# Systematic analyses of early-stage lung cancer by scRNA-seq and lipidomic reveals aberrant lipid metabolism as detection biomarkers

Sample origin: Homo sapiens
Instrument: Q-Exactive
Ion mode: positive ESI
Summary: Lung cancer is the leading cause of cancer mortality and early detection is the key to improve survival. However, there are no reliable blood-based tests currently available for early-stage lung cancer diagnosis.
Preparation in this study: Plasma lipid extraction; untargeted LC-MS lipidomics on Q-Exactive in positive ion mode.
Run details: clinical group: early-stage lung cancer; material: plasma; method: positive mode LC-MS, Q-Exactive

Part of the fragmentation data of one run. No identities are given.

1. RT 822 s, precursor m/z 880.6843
71.0737:2 86.0971:24 91.9296:2 125.0003:12 146.9821:6 184.0736:100 185.0771:4 812.6105:2 822.6359:10 823.6432:2

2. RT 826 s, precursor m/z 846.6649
60.0816:3 86.0971:18 125.0001:8 184.0735:100 185.0772:4 788.6161:18 789.6193:5

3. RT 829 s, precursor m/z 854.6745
86.0971:19 91.9289:3 91.9347:2 125.0004:10 146.9817:3 184.0736:100 185.0763:2 796.6193:13

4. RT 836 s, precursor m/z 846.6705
60.0816:3 86.0971:16 125.0001:7 146.9819:3 184.0736:100 185.0771:5 787.5972:2 788.6164:12 789.6202:3

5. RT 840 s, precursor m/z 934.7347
86.0971:20 91.9307:3 104.1072:4 125.0001:11 184.0735:100 185.0764:3 876.6837:16 877.6840:5

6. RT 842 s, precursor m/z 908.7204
86.0971:16 91.9284:4 91.9347:5 125.0003:11 184.0736:100 185.0767:4 850.6685:17 851.6661:4

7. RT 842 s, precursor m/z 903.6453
71.0738:2 86.0971:33 91.9330:8 104.1077:2 125.0001:9 146.9822:11 184.0736:100 185.0774:9 652.6008:27 653.6047:8 776.5904:7 835.6649:30 836.6726:10

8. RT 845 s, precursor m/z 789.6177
60.0816:3 86.0971:18 87.1004:2 125.0001:11 184.0736:100 185.0771:14 186.0783:3

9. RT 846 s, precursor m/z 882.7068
86.0971:19 125.0001:9 184.0736:100 824.6537:13

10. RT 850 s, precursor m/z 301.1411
91.9281:4 91.9341:5 102.0919:3 106.0658:14 107.0690:2 164.9240:1 301.1421:100

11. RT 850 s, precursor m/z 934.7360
86.0971:23 91.9310:2 104.1076:3 125.0001:11 184.0736:100 185.0768:3 876.6840:19 877.6884:6 917.5862:3

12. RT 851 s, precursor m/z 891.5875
86.0971:24 88.1126:3 91.9293:13 95.0861:3 102.1284:3 125.0000:10 146.9819:11 173.7865:2 184.0736:100 626.5831:5 652.5956:4 798.6202:2 809.6469:10 834.6000:12

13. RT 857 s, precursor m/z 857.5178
60.0815:2 81.0705:3 86.0972:29 93.0701:2 95.0864:3 125.0002:9 146.9819:11 149.8113:2 184.0735:100 185.0774:4 273.2538:2 310.7146:2 331.2231:2 363.2507:17 367.3357:3 368.3430:3 542.7314:2 668.5043:2 747.5903:11 819.5411:3 821.5380:12

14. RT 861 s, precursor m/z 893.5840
67.0552:3 86.0974:44 88.1125:5 91.9324:25 125.0000:7 146.9818:24 184.0734:100 185.0784:4 385.7316:3 652.6030:26 653.5986:5 723.9169:5 824.6742:5 835.6688:30

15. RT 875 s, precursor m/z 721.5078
59.0613:100 74.0974:4 86.0971:3 88.1130:3 91.9323:12 184.0735:28 437.3229:3

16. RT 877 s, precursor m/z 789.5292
60.0816:4 86.0971:17 125.0001:11 184.0735:100 185.0772:11 186.0780:2

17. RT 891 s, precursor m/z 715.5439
57.0707:3 59.0613:3 71.0862:4 71.9516:3 73.0292:9 81.0709:2 88.1126:2 90.9773:17 91.9322:3 95.0861:2 109.1013:3 147.1176:3 176.1113:2 341.3065:3 369.3511:10 400.4352:2 612.5521:2 647.5582:100 648.5610:26

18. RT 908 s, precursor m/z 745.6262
59.0612:100 86.0974:3 91.9334:12 184.0737:25 448.3518:2

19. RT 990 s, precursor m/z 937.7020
67.0550:4 69.0707:2 71.0865:3 80.9486:100 81.0707:4 83.0861:3 86.0970:2 91.9289:4 91.9341:3 95.0862:10 97.1020:2 107.0860:2 109.1020:2 119.0859:2 135.1174:2 184.0742:2 264.2682:17 265.2730:3 591.5347:3 879.7416:58 880.7472:23 937.6973:4

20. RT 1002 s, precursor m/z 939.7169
67.0551:3 69.0707:3 80.9486:100 81.0707:4 83.0863:3 88.1128:3 91.9305:3 97.9746:4 102.1281:2 109.1021:3 124.8399:2 129.9179:2 184.0745:3 264.2677:4 290.8289:2 308.6999:2 310.0210:2 346.3204:2 357.9211:3 577.5146:3 599.5019:3 732.6211:2 874.5429:2 881.7593:70 882.7584:27 939.7142:5

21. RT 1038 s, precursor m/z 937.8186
67.0550:6 71.0863:5 83.0858:5 88.0456:4 91.9317:15 123.1164:6 184.0736:6 312.1274:4 599.0568:5 937.8222:100
